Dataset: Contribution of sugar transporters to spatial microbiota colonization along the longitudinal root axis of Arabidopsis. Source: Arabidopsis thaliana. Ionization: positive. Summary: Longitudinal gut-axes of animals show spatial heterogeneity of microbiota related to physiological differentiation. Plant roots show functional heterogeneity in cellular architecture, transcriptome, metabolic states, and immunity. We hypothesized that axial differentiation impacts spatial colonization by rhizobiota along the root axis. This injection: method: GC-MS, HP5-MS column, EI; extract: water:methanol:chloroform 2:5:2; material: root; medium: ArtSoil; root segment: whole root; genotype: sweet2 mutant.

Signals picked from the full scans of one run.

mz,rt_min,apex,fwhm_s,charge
348.1,12.95,2.6e3,2,-
95.0,12.95,2.3e3,2,-
82.0,12.96,3.1e3,2,-
179.1,12.96,2.6e3,2,-
96.0,12.96,2.6e3,3,-
81.0,12.96,2.4e3,3,-
66.9,12.96,2.3e3,33,-
109.0,12.96,2.2e3,2,-
151.0,12.96,2.2e3,2,-
161.1,12.96,7.5e3,2,-
231.1,12.96,6.6e3,2,-
99.1,12.96,5.0e3,2,-
190.0,12.96,4.3e3,2,-
274.1,12.96,3.5e3,2,-
137.1,12.96,3.2e3,2,-
98.0,12.96,3.1e3,2,-
306.1,12.96,2.7e3,2,-
111.1,12.96,2.4e3,2,-
163.0,12.96,2.2e3,2,-
277.1,12.96,2.1e4,2,1
97.1,12.96,1.9e4,2,-
189.0,12.96,1.8e4,2,-
321.1,12.96,1.4e4,2,1
83.1,12.96,4.5e3,3,-
191.0,12.96,4.2e3,3,-
89.0,12.96,4.1e3,5,-
123.1,12.96,3.5e3,2,-
143.0,12.96,3.3e3,3,-
157.0,12.96,3.2e3,2,-
233.1,12.96,3.1e3,2,-
234.1,12.96,3.0e3,2,-
162.0,12.96,2.7e3,2,-
466.2,12.96,2.7e3,2,1
394.2,12.96,2.6e3,2,-
180.1,12.96,2.3e3,3,-
144.0,12.96,2.1e3,2,-
84.1,12.97,2.1e4,2,-
156.1,12.97,1.4e4,2,-
102.1,12.97,5.0e3,2,-
305.1,12.97,4.7e3,2,-
